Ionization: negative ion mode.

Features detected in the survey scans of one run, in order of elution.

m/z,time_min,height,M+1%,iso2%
256.823,7.53,2.5e1,-,-
297.794,7.53,1.8e1,-,-
166.882,7.53,1.6e1,-,-
481.701,7.53,1.4e1,-,-
573.679,7.53,1.0e1,-,-
429.793,7.55,3.0e1,-,-
222.823,7.55,2.1e1,-,-
392.802,7.55,1.8e1,-,-
247.933,7.55,1.6e1,-,-
523.676,7.55,1.5e1,-,-
412.737,7.55,1.3e1,-,-
489.753,7.55,8.9e0,-,-
689.324,7.57,3.8e1,-,-
220.821,7.57,2.8e1,-,-
100.927,7.57,1.6e1,-,-
310.773,7.58,3.6e1,-,-
142.892,7.58,2.4e1,-,-
218.823,7.58,2.3e1,-,-
234.869,7.58,1.6e1,-,-
321.747,7.60,1.4e1,-,-
458.671,7.60,9.1e0,-,-
270.855,7.62,3.3e1,-,-
236.857,7.62,2.0e1,-,-
101.964,7.62,1.9e1,-,-
367.704,7.62,1.3e1,-,-
296.783,7.64,2.4e1,-,-
340.853,7.64,2.4e1,-,-
342.849,7.64,2.1e1,-,-
204.883,7.64,1.8e1,-,-
214.823,7.64,1.7e1,-,-
219.818,7.64,1.7e1,-,-
187.878,7.64,1.3e1,-,-
430.781,7.65,1.6e1,-,-
180.939,7.65,7.1e0,-,-
115.918,7.67,1.9e1,-,-
192.880,7.67,1.5e1,-,-
377.689,7.67,7.5e0,-,-
303.772,7.69,3.1e1,-,-
258.814,7.69,1.8e1,-,-
475.793,7.69,1.5e1,-,-
186.883,7.69,1.1e1,-,-
641.611,7.69,7.9e0,-,-
102.931,7.70,2.5e1,-,-
259.815,7.70,1.8e1,-,-
330.816,7.70,8.1e0,-,-
297.801,7.72,1.5e1,-,-
102.964,7.72,1.5e1,-,-
490.780,7.72,1.2e1,-,-
427.789,7.72,1.0e1,-,-
454.642,7.74,1.0e1,-,-
270.859,7.75,3.2e1,-,-
190.884,7.75,3.1e1,-,-
309.769,7.77,2.0e1,-,-
184.883,7.77,1.9e1,-,-
531.697,7.77,1.8e1,-,-
237.862,7.77,1.6e1,-,-
538.697,7.77,1.4e1,-,-
405.698,7.77,1.1e1,-,-
346.822,7.77,1.1e1,-,-
540.695,7.79,1.4e1,-,-
123.964,7.79,1.2e1,-,-
437.660,7.79,1.1e1,-,-
320.739,7.81,2.1e1,-,-
163.888,7.81,2.0e1,-,-
243.854,7.81,2.0e1,-,-
320.747,7.82,2.2e1,-,-
142.889,7.82,2.1e1,-,-
243.806,7.82,1.3e1,-,-
535.702,7.84,1.3e1,-,-
104.926,7.84,1.2e1,-,-
202.887,7.86,3.4e1,-,-
429.795,7.86,2.9e1,-,-
220.826,7.86,2.1e1,-,-
137.005,7.86,2.0e1,-,-
101.965,7.86,1.9e1,-,-
436.669,7.86,1.1e1,-,-
280.787,7.86,1.1e1,-,-
245.855,7.86,1.0e1,-,-
296.786,7.87,2.9e1,-,-
300.782,7.89,3.1e1,-,-
148.898,7.89,2.4e1,-,-
450.661,7.89,2.1e1,-,-
360.717,7.89,1.8e1,-,-
222.823,7.89,1.7e1,-,-
301.782,7.92,3.5e1,-,-
310.774,7.92,3.1e1,-,-
250.936,7.92,2.0e1,-,-
166.886,7.92,1.7e1,-,-
176.852,7.92,1.2e1,-,-
481.688,7.92,1.1e1,-,-
246.926,7.94,1.2e1,-,-
650.618,7.94,9.6e0,-,-
242.856,7.96,2.8e1,-,-
262.810,7.96,2.4e1,-,-
187.884,7.96,1.9e1,-,-
420.783,7.96,1.3e1,-,-
298.792,7.98,3.2e1,-,-
344.843,7.98,2.8e1,-,-
365.719,7.98,2.2e1,-,-
542.727,7.98,1.5e1,-,-
594.617,7.98,1.4e1,-,-
429.790,7.99,2.8e1,-,-
298.782,7.99,2.3e1,-,-
260.809,7.99,2.2e1,-,-
527.704,7.99,2.1e1,-,-
494.702,7.99,2.0e1,-,-
243.852,7.99,1.7e1,-,-
204.882,7.99,1.6e1,-,-
604.612,7.99,8.6e0,-,-
240.861,8.01,3.6e1,-,-
248.934,8.01,2.1e1,-,-
216.822,8.01,1.9e1,-,-
245.813,8.01,1.8e1,-,-
145.895,8.03,2.7e1,-,-
531.713,8.03,1.9e1,-,-
174.893,8.04,1.7e1,-,-
192.884,8.04,1.6e1,-,-
636.644,8.04,1.2e1,-,-
305.775,8.08,4.2e1,-,-
357.716,8.08,1.7e1,-,-
180.935,8.08,1.2e1,-,-
526.632,8.08,9.8e0,-,-
303.777,8.09,3.5e1,-,-
184.884,8.09,1.8e1,-,-
101.963,8.09,1.5e1,-,-
126.902,8.09,9.1e0,-,-
303.774,8.11,3.2e1,-,-
140.895,8.11,3.0e1,-,-
200.889,8.11,2.5e1,-,-
190.883,8.11,2.3e1,-,-
418.780,8.11,2.2e1,-,-
296.784,8.11,2.1e1,-,-
142.891,8.11,2.0e1,-,-
364.698,8.11,1.8e1,-,-
239.866,8.11,1.5e1,-,-
240.856,8.13,3.7e1,-,-
691.329,8.13,3.0e1,58,-
527.692,8.13,2.2e1,-,-
704.551,8.13,1.4e1,-,-
216.822,8.15,1.7e1,-,-
451.661,8.16,1.2e1,-,-
257.826,8.16,1.1e1,-,-
401.796,8.18,2.1e1,-,-
102.934,8.20,2.4e1,-,-
264.814,8.20,2.0e1,-,-
189.885,8.20,1.2e1,-,-
146.932,8.21,1.7e1,-,-
143.894,8.23,3.4e1,-,-
244.853,8.23,2.3e1,-,-
180.849,8.23,1.6e1,-,-
174.860,8.23,1.6e1,-,-
542.720,8.23,1.6e1,-,-
457.793,8.23,1.4e1,-,-
270.856,8.25,3.3e1,-,-
556.628,8.25,1.6e1,-,-
536.666,8.25,1.3e1,-,-
202.888,8.26,3.9e1,-,-
346.834,8.26,1.5e1,-,-
245.805,8.26,1.2e1,-,-
462.736,8.26,1.1e1,-,-
648.618,8.26,1.0e1,-,-
689.319,8.28,3.3e1,-,-
320.744,8.30,2.2e1,-,-
166.884,8.30,2.1e1,-,-
643.608,8.30,1.0e1,-,-
270.857,8.33,3.7e1,-,-
246.853,8.33,3.1e1,-,-
248.929,8.33,2.3e1,-,-
254.831,8.33,1.5e1,-,-
101.963,8.33,1.4e1,-,-
220.824,8.35,2.6e1,-,-
163.888,8.35,1.9e1,-,-
319.744,8.35,1.4e1,-,-
248.852,8.35,1.3e1,-,-
429.794,8.37,2.4e1,-,-
533.689,8.37,1.8e1,-,-
601.625,8.37,1.6e1,-,-
260.815,8.38,2.5e1,-,-
707.333,8.38,2.1e1,-,-
174.892,8.38,1.8e1,-,-
144.892,8.40,4.0e1,-,-
344.845,8.40,2.9e1,-,-
364.713,8.40,2.6e1,-,-
360.711,8.40,2.2e1,-,-
204.885,8.40,1.3e1,-,-
102.965,8.40,1.3e1,-,-
224.824,8.40,1.0e1,-,-
184.887,8.42,2.0e1,-,-
559.645,8.42,1.0e1,-,-
144.889,8.43,3.7e1,-,-
309.774,8.43,2.3e1,-,-
100.929,8.43,2.2e1,-,-
258.819,8.43,2.1e1,-,-
216.821,8.43,1.9e1,-,-
246.931,8.43,1.6e1,-,-
192.884,8.43,1.3e1,-,-
638.601,8.43,1.2e1,-,-
206.873,8.43,1.1e1,-,-
320.748,8.45,2.8e1,-,-
188.882,8.45,2.0e1,-,-
